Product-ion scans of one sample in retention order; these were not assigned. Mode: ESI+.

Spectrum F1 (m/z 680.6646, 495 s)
m/e	relative abundance
439.2021	498
495.2657	1949
551.3282	2415
607.3918	3286
663.4548	10000

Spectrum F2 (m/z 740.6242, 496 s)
m/e	relative abundance
121.1003	82
133.1000	85
161.1341	116
175.1465	120
199.1512	144
215.1822	93
269.2222	98
339.2877	1439
359.2458	108
365.3098	292
367.3098	610
391.3187	126
415.3031	131
441.3407	1331
443.3552	158
467.3755	247
481.4104	111
599.4713	90
599.5003	271
599.5215	226
601.4841	139
658.5217	152
658.5547	580
658.6076	136
705.5820	3330
723.5970	3965
740.6190	10000

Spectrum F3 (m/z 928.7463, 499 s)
m/e	relative abundance
184.0726	709
603.5436	243
629.5470	327
870.6950	10000
928.7386	4421

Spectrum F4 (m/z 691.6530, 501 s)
m/e	relative abundance
299.2711	360
300.2769	319
317.2834	549
318.2876	522
339.2894	2688
340.2928	2507
365.3040	222
366.3073	263
391.3206	1517
392.3244	2029
413.2668	565
655.5665	266
656.5690	10000
674.5803	4807

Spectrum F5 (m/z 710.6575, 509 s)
m/e	relative abundance
59.0628	751
88.1136	5166
89.1167	300
236.2376	451
264.2716	393
265.2567	265
293.2818	270
339.2889	220
383.2978	776
411.3158	198
411.3410	595
587.5938	316
604.5955	1556
605.5952	681
605.6162	1002
608.4135	194
622.5989	379
622.6240	481
623.6152	698
623.6414	373
644.5735	434
650.5947	277
665.4507	350
665.4781	350
666.5753	196
675.5198	247
675.5456	395
675.5842	1023
675.6201	332
675.6669	226
692.5150	214
692.5516	614
692.5969	193
692.6614	250
693.5956	264
710.6511	10000

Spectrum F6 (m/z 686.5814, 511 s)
m/e	relative abundance
113.1328	263
149.0227	3633
167.0332	723
205.0843	990
261.1511	257
279.1589	3297
391.2829	10000
408.3166	386

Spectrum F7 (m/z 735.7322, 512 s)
m/e	relative abundance
59.0631	317
88.1136	2256
184.0738	1784
185.0756	306
262.2489	95
264.2735	164
630.6169	1163
648.6274	856
675.4769	103
675.5208	498
718.6066	247
733.2170	91
735.7326	10000

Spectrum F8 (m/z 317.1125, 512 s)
m/e	relative abundance
88.1163	304
197.0860	182
214.9550	761
256.9679	1285
282.2461	218
317.1141	10000

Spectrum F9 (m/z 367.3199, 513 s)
m/e	relative abundance
88.1124	5845
89.1163	2158
293.2794	229
322.3094	307
367.3198	10000

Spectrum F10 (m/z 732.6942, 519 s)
m/e	relative abundance
59.0624	643
125.0027	360
184.0723	10000
409.3320	354
433.3350	1050
627.5330	1324
674.6339	804
697.5872	1100
697.6028	409
715.6306	882
732.6907	8152

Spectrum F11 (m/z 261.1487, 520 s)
m/e	relative abundance
98.9745	10000
99.9823	3066
140.0013	3439
141.0052	1150
159.0339	1629
159.9971	7352
160.0331	408
160.0439	408
220.1010	479
226.1877	486
261.1452	5368

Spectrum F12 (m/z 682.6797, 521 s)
m/e	relative abundance
59.0626	489
339.2847	233
340.2899	272
341.2964	238
365.3220	297
381.3322	220
382.3405	386
383.3339	592
411.3477	229
496.2673	669
496.2842	211
497.2670	1007
552.3347	752
553.3346	1284
563.5073	277
577.5200	310
608.3934	521
609.3943	2405
619.6170	494
647.5897	2754
664.6840	301
665.4606	10000
665.5876	1835
680.4233	210
682.6696	8438

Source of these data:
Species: Homo sapiens
Sample: medium: delipidated serum DMEM; time: 24 hours; genotype: TM6SF2 E167K overexpression; method: positive mode QTOF; treatment: BSA-oleic acid; material: cells; dose: 200 uM; strain: HuH-7_Lok
Data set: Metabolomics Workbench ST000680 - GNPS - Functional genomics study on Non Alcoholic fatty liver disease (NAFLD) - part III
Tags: Metabolomics Workbench, ST000680, MS analysis
MassIVE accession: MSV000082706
